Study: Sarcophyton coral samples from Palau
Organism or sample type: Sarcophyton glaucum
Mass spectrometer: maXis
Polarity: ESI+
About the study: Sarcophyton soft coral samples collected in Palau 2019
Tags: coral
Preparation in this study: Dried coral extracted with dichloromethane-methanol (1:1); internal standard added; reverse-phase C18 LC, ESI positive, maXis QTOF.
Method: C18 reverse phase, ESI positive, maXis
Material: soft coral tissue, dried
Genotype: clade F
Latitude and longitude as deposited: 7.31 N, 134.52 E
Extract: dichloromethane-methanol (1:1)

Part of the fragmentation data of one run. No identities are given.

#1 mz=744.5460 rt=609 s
184.0519,100%
185.0569,7%
233.0638,6%
251.0759,20%
269.0874,11%
572.3901,5%
575.3538,6%
684.5186,7%
687.4832,10%
742.5266,10%
744.5432,67%

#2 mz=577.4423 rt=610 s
119.0542,1%
237.1319,2%
253.1266,1%
295.1756,14%
296.1800,2%
321.1705,1%
323.1880,6%
324.1894,1%
325.2027,2%
535.3959,3%
575.3802,1%
575.4254,1%
575.4661,1%
577.4426,100%

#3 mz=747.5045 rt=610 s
184.0522,100%
185.0558,8%
205.0659,5%
251.0753,32%
252.0766,4%
269.0866,11%
308.1360,7%
572.3893,6%
576.4994,5%
578.5082,5%
684.5182,7%
687.4805,6%
744.0511,7%
744.5412,70%
745.5451,41%
747.5051,70%

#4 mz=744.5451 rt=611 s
184.0522,100%
185.0561,5%
233.0663,6%
251.0757,20%
269.0872,7%
308.1356,8%
576.4970,13%
577.5009,5%
632.4098,4%
684.5211,12%
685.5196,5%
687.4905,9%
741.5980,5%
742.5255,16%
742.5809,6%
744.5421,89%

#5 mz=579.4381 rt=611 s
161.0704,1%
209.0579,1%
295.1749,2%
296.1763,1%
321.1711,4%
323.1865,12%
324.1878,2%
325.2042,7%
327.2197,1%
576.4954,6%
577.3564,1%
577.4401,25%
579.4379,100%

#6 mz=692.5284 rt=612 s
125.0170,2%
374.2958,9%
375.3023,4%
376.3059,2%
423.2730,1%
438.2957,29%
439.3015,10%
440.2912,2%
558.4816,3%
576.5003,2%
628.5278,21%
629.5322,11%
630.5346,3%
689.5388,15%
690.5385,6%
692.5273,100%

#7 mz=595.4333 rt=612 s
135.0924,4%
151.0879,3%
169.1719,3%
178.0772,2%
213.1036,2%
237.0939,2%
323.1853,2%
337.2036,3%
338.2161,2%
339.1825,17%
339.2204,6%
340.1836,5%
341.1972,21%
341.2448,2%
342.1930,2%
343.2111,7%
535.4128,2%
592.4382,7%
592.6794,7%
593.4518,10%
593.6741,5%
595.4323,100%

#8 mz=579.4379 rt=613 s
95.0179,1%
225.0611,1%
321.1698,2%
322.1756,1%
323.1863,8%
324.1905,1%
325.2015,2%
577.4308,6%
579.4378,100%

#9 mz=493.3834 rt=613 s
209.0601,2%
269.1206,18%
300.3113,4%
309.1160,2%
325.2039,6%
381.2537,56%
381.7993,3%
382.2588,13%
383.2578,4%
491.2889,5%
491.3214,4%
493.3828,100%

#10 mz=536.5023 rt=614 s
250.2370,8%
256.2483,4%
262.2379,100%
263.2409,22%
280.2504,19%
281.2543,4%

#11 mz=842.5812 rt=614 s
80.9135,2%
184.0527,4%
242.8328,2%
282.1315,3%
300.1436,3%
346.1525,7%
347.1621,3%
364.1698,3%
558.4861,3%
579.4365,7%
580.4398,2%
670.4257,3%
671.4327,3%
730.4639,3%
761.5993,2%
782.5544,9%
783.5753,12%
784.5892,3%
839.5797,3%
839.7035,2%
840.6619,2%
842.5782,100%

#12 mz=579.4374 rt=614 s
262.2374,1%
321.1721,1%
323.1873,8%
324.1915,2%
325.2024,2%
577.4277,3%
579.4370,100%

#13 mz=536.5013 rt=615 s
250.2375,8%
262.2380,100%
263.2414,20%
280.2499,17%

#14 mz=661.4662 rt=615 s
161.0364,2%
179.0479,5%
207.0455,9%
225.0576,35%
226.0601,5%
243.0677,2%
377.1875,3%
434.2447,4%
437.2110,3%
489.3134,12%
490.3174,4%
546.3747,9%
547.3864,3%
549.3397,12%
550.3429,3%
601.4430,18%
602.4440,5%
658.5013,47%
659.5070,25%
661.4668,100%

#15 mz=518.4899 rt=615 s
250.2386,7%
256.2461,4%
262.2386,100%
263.2411,19%
264.2451,4%
280.2495,18%

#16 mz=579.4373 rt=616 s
121.0742,1%
323.1870,25%
324.1895,6%
325.1996,3%
577.4322,6%
579.4373,100%

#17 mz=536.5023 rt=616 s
250.2369,7%
262.2376,100%
263.2415,22%
280.2501,19%
281.2514,5%
282.2661,4%

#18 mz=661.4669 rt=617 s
151.0508,2%
179.0481,3%
207.0463,8%
225.0570,21%
226.0639,4%
337.1909,2%
437.1992,2%
489.3185,6%
490.3206,2%
546.3749,9%
547.3828,4%
549.3358,12%
550.3481,4%
551.3524,3%
570.4207,4%
579.4304,2%
601.4456,10%
602.4421,3%
640.5056,2%
658.5034,37%
659.5068,19%
661.4673,100%

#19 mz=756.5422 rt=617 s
184.0531,2%
246.1374,2%
256.1178,2%
257.1206,1%
274.1310,2%
275.1349,1%
292.1425,2%
302.1226,2%
320.1379,17%
321.1451,2%
472.2610,3%
584.3942,6%
585.3970,3%
644.4157,8%
645.4186,2%
654.4201,2%
696.5184,9%
697.5193,4%
753.5583,3%
754.5529,2%
754.6193,3%
756.5417,100%

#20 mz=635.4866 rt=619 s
295.1771,1%
311.1682,1%
353.2200,9%
354.2246,2%
579.4357,1%
593.4426,1%
632.4803,1%
633.4383,1%
633.4970,2%
635.4861,100%

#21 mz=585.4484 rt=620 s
111.0511,2%
121.0361,2%
123.0126,3%
149.1075,2%
197.1163,3%
282.2612,5%
301.2021,2%
326.2064,5%
327.2150,8%
328.2124,3%
329.2063,3%
558.0084,5%
581.4484,2%
582.4527,31%
583.4667,56%
585.4496,100%

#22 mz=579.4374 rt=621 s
105.0385,1%
119.0567,1%
145.0752,1%
173.1117,1%
323.1867,10%
324.1911,2%
325.2021,1%
576.4321,2%
577.4285,1%
579.4367,100%

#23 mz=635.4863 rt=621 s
133.0730,1%
163.0488,1%
253.1193,1%
295.1736,3%
311.1387,1%
353.2193,10%
354.2233,2%
355.2217,1%
381.1990,1%
576.4209,1%
577.4175,1%
579.4374,8%
580.4432,3%
593.4423,1%
595.4360,1%
632.4732,1%
633.1569,1%
633.3013,1%
633.3699,1%
633.4297,1%
633.5128,3%
635.4865,100%

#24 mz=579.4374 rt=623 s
93.0377,1%
121.0731,1%
123.0539,1%
133.0734,1%
296.3161,1%
321.1690,1%
323.1867,13%
324.1933,3%
325.2028,4%
351.1716,1%
463.2972,2%
464.3021,4%
465.3009,2%
575.4308,1%
576.4308,25%
577.3406,2%
577.4306,14%
579.4374,100%

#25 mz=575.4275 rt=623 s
323.1840,4%
351.1683,5%
352.1734,1%
463.2990,22%
464.3026,7%
465.3040,1%
573.4761,2%
575.4262,100%

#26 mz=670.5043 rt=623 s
316.1070,1%
334.1196,1%
417.3019,8%
428.2319,2%
446.2468,8%
447.2543,2%
558.3760,23%
559.3788,7%
560.3810,2%
667.4935,2%
668.3943,1%
668.5184,1%
670.5034,100%

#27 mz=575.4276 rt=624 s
119.0565,1%
121.0735,1%
179.1207,1%
191.1263,1%
197.1089,1%
253.1543,1%
317.1935,2%
321.1717,2%
323.1867,9%
334.1628,1%
351.1665,5%
352.1732,1%
463.2979,24%
464.3002,7%
572.4965,3%
573.3988,2%
573.4464,4%
573.4866,4%
575.4271,100%

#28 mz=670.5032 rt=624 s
137.0343,2%
173.1099,2%
179.0606,2%
226.9371,2%
295.1377,2%
334.1149,3%
355.1813,2%
355.2142,3%
414.2037,2%
417.3021,34%
418.3060,4%
446.2488,10%
447.2496,3%
558.3737,23%
559.3795,10%
560.3745,2%
610.5131,2%
622.0298,2%
667.3900,2%
667.5122,15%
668.5223,6%
670.5049,100%

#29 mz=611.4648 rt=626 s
121.0721,2%
138.0396,1%
145.0766,1%
193.0630,1%
277.1633,3%
281.1151,1%
343.2177,2%
349.1851,1%
351.1802,2%
352.3798,2%
353.2014,4%
355.2139,24%
356.2184,4%
357.2336,5%
592.5967,1%
608.4211,31%
608.5513,2%
608.6694,10%
609.3388,3%
609.4364,28%
609.6735,3%
611.4634,100%

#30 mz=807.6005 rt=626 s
128.1161,3%
137.1156,1%
161.1082,2%
175.1247,1%
184.0513,1%
196.0546,3%
207.0812,1%
210.1669,2%
362.2798,1%
369.3393,3%
379.2920,1%
467.3536,1%
573.5178,1%
629.4382,1%
641.5126,2%
740.5964,1%
804.6175,4%
804.6880,3%
805.5097,2%
805.5872,3%
805.6870,1%
807.6002,100%

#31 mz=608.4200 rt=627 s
107.0546,1%
137.0357,1%
165.0661,1%
201.1493,1%
277.1660,1%
296.3214,1%
351.1861,2%
352.3881,2%
353.1948,4%
354.1999,2%
355.2157,9%
356.2183,1%
357.2271,1%
437.1926,1%
533.3989,1%
605.3798,1%
605.4173,2%
605.4662,2%
605.5267,2%
606.3774,1%
606.4662,2%
608.4211,100%

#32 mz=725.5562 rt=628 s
337.2612,2%
439.1972,2%
469.2298,1%
469.3120,35%
470.3124,6%
471.3165,4%
495.2597,2%
551.3190,2%
593.5113,3%
594.5079,2%
607.3947,2%
654.5480,2%
685.4366,8%
686.4348,6%
722.5151,3%
722.5723,2%
723.4611,2%
723.5516,4%
725.5565,100%

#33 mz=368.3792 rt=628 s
107.0546,3%
112.0814,2%
123.0123,2%
135.0546,2%
183.0374,2%
235.1199,2%
279.1052,2%
295.1436,2%
349.2617,2%
366.1516,2%
366.3586,2%
368.3805,100%

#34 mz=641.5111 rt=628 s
578.5110,7%
638.5366,15%
639.4948,72%
641.5110,100%

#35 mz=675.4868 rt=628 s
673.5394,100%
675.4821,24%

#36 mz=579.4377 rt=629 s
95.0169,10%
121.0732,9%
135.0913,5%
157.0771,6%
161.0728,5%
175.0900,12%
231.1223,5%
301.2026,4%
323.1873,100%
324.1915,22%
325.2030,10%
577.4246,6%
577.4751,5%
579.4360,97%

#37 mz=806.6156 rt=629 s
184.0513,1%
496.3224,1%
806.6152,100%

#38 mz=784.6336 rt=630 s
247.2271,4%
259.2265,16%
260.2305,5%
276.2542,100%
277.2572,19%
294.2650,13%
328.3100,18%
394.3595,6%
406.3618,4%
424.3728,15%
425.3741,6%
586.5538,30%
587.5562,15%
588.5674,8%
604.5646,18%
605.5658,8%
766.6227,10%
767.6246,7%

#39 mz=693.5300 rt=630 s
335.2465,1%
353.2174,1%
369.2137,1%
411.2667,4%
412.2743,1%
436.2805,1%
651.4864,1%
690.5350,1%
691.4643,1%
691.5195,1%
693.5298,100%

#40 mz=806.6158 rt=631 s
210.1663,1%
496.3181,1%
803.6128,1%
804.6916,1%
806.6163,100%

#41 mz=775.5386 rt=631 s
184.0515,12%
221.0658,2%
239.0755,2%
347.2525,4%
355.0640,3%
383.3559,5%
530.9973,2%
574.8806,3%
663.4112,12%
664.4122,6%
665.4213,2%
710.5446,8%
711.5490,4%
717.5172,3%
771.6195,2%
772.0140,2%
772.3535,2%
772.5728,14%
773.0701,18%
773.5679,18%
773.6462,7%
775.5378,100%

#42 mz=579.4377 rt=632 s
123.0501,6%
133.0730,6%
163.0912,6%
191.0879,7%
221.0965,7%
223.0771,8%
268.2826,8%
296.3123,9%
321.1620,5%
323.1865,52%
324.1914,20%
324.3525,9%
325.2040,40%
327.2227,8%
517.4396,5%
530.5228,7%
562.6274,9%
576.4258,5%
576.4861,5%
577.3425,9%
577.4257,44%
579.4352,100%

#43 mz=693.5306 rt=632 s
124.0192,1%
126.0121,1%
151.0849,1%
152.0482,1%
317.2375,1%
370.3490,1%
375.2954,1%
411.2650,6%
412.2721,1%
436.2898,1%
438.2995,1%
495.4985,1%
545.4920,1%
630.5390,1%
633.5473,1%
651.4943,1%
652.4670,1%
690.5275,1%
691.3565,1%
691.4620,2%
691.5212,1%
693.5293,100%

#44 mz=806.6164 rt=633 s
128.1152,1%
210.1675,1%
217.1830,1%
226.9318,1%
369.3456,1%
383.3551,1%
641.5176,2%
642.5076,1%
676.5583,1%
677.5867,1%
679.5493,1%
741.5776,1%
802.5783,1%
803.6484,1%
804.6003,3%
804.6792,3%
804.9788,1%
806.6162,100%

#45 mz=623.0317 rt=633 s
289.9334,7%
331.9456,7%
333.9398,4%
351.9508,4%
393.9644,17%
395.9632,4%
413.9695,13%
415.9655,15%
455.9801,16%
457.9753,5%
475.9872,17%
477.9880,31%
478.9812,4%
540.0034,84%
541.0056,12%
558.0137,26%
602.0165,4%
619.5271,8%
620.5275,10%
621.4591,6%
623.0325,100%

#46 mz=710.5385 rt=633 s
121.0736,3%
168.0463,3%
331.1799,5%
389.2324,2%
454.2906,52%
455.2933,17%
456.2932,4%
495.2558,7%
551.3226,8%
607.3939,7%
608.3975,4%
641.5126,14%
663.4447,6%
707.3831,2%
707.4251,3%
707.4932,8%
707.5449,9%
708.1839,3%
708.4731,2%
708.5484,8%
708.6163,4%
710.5381,100%

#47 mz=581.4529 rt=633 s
137.0316,3%
165.1025,2%
262.2422,2%
282.2638,5%
296.3199,2%
298.3338,2%
300.3109,3%
323.1871,23%
324.1935,2%
324.2217,2%
324.3556,2%
325.2035,17%
326.2073,6%
355.1785,2%
578.3915,2%
578.5099,2%
578.5770,3%
578.6564,5%
579.3486,2%
579.4377,30%
579.6766,2%
581.4523,100%

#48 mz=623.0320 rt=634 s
125.9642,6%
269.9295,4%
289.9298,5%
331.9434,9%
351.9507,6%
353.9471,6%
393.9640,20%
413.9720,13%
415.9687,13%
455.9813,15%
457.9827,6%
475.9906,16%
477.9832,28%
540.0040,81%
541.0074,11%
558.0154,26%
559.0165,4%
563.4437,4%
619.5276,5%
620.5268,6%
621.4437,5%
623.0317,100%

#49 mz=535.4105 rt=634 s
93.0391,6%
95.0173,12%
149.0701,5%
251.1814,4%
252.2554,11%
264.2538,90%
265.2599,8%
277.1628,5%
282.2665,27%
285.2031,4%
307.1892,34%
308.1889,6%
532.3611,5%
533.3138,4%
533.4319,5%
533.5038,4%
535.4089,100%

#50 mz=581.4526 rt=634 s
151.0893,2%
201.1458,2%
237.0915,3%
264.2565,2%
268.2877,2%
282.2623,4%
296.3177,5%
301.2022,2%
323.1863,8%
324.2183,4%
325.2020,29%
326.2071,7%
517.4661,2%
578.4305,2%
578.5807,5%
578.6557,5%
579.3034,3%
579.3344,3%
579.3676,3%
579.4360,30%
579.5991,3%
581.4532,100%

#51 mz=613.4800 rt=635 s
84.9988,4%
152.0708,4%
163.0576,3%
197.0547,4%
277.2001,3%
305.2406,3%
310.3011,5%
340.3138,6%
341.1940,5%
351.1762,3%
354.1998,5%
355.2121,20%
356.2154,3%
357.2297,21%
358.2373,9%
359.2182,11%
361.2346,4%
377.2290,3%
610.3393,4%
610.4458,8%
611.4633,50%
613.4773,100%

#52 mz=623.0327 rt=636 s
269.9198,4%
289.9262,5%
329.9477,4%
331.9430,8%
351.9480,7%
353.9449,4%
393.9626,19%
413.9719,15%
415.9691,10%
455.9832,17%
457.9767,4%
475.9865,25%
477.9832,34%
478.9841,6%
540.0039,95%
541.0065,12%
558.0153,28%
563.4405,4%
619.5270,4%
620.5302,6%
621.4409,7%
623.0319,100%

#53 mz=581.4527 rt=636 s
101.0306,3%
133.0754,3%
147.0923,3%
281.2759,3%
296.3156,6%
299.2892,4%
301.1991,6%
303.2093,3%
323.1877,16%
324.1893,3%
324.3565,3%
325.2007,40%
326.2062,7%
327.2190,9%
329.1979,3%
341.1996,3%
355.2180,2%
578.6006,3%
579.3555,5%
579.4420,51%
579.6650,4%
581.4507,100%

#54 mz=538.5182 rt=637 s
252.2529,10%
256.2496,5%
262.2375,7%
264.2531,100%
265.2587,28%
282.2672,32%
284.2861,4%
299.2932,9%
311.2815,4%
535.4144,7%
536.4083,5%
536.6081,22%

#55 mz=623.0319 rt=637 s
125.9616,4%
289.9332,4%
329.9486,4%
331.9445,11%
351.9534,5%
353.9463,6%
373.9561,4%
393.9633,21%
413.9693,11%
415.9657,14%
455.9817,19%
457.9774,6%
475.9912,16%
477.9870,28%
540.0046,92%
541.0055,12%
558.0125,24%
559.0154,5%
619.5331,5%
620.5258,6%
621.4474,6%
623.0316,100%

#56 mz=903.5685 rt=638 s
503.2413,11%
537.2427,9%
538.2569,40%
539.2562,11%
565.2430,29%
566.2515,16%
607.2623,20%
608.2642,11%
623.2720,9%
624.2291,9%
625.2687,100%
626.2734,52%
629.2331,10%
766.5856,7%
768.5974,11%
772.6203,7%
885.5488,18%
886.5647,11%
899.6465,7%
900.7305,7%
901.5896,8%
903.5747,84%

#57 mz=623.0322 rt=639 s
269.9174,4%
274.9167,4%
289.9281,6%
309.9433,4%
329.9476,6%
331.9437,9%
349.9532,4%
351.9500,7%
367.2158,5%
393.9642,14%
413.9698,12%
415.9646,7%
455.9835,19%
475.9899,20%
477.9861,25%
540.0037,79%
541.0052,7%
558.0171,29%
559.0201,4%
564.4397,4%
620.5304,4%
623.0314,100%

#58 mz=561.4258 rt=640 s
90.9436,3%
95.0169,3%
107.0548,3%
131.0574,2%
135.0910,4%
145.0759,3%
149.0695,5%
157.0802,2%
164.0945,2%
175.0867,3%
217.1479,2%
278.2120,3%
282.2614,3%
285.2081,3%
303.1796,3%
307.1904,27%
308.1955,8%
310.2955,2%
558.4543,3%
559.3868,9%
559.5140,35%
561.4258,100%

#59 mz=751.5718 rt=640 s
184.0532,1%
347.2141,1%
469.3098,4%
685.5361,1%
694.5396,1%
749.5317,1%
749.5909,1%
751.5723,100%

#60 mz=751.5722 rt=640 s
184.0499,1%
469.3104,2%
470.3135,1%
617.5194,1%
748.6334,1%
749.5668,1%
751.5721,100%
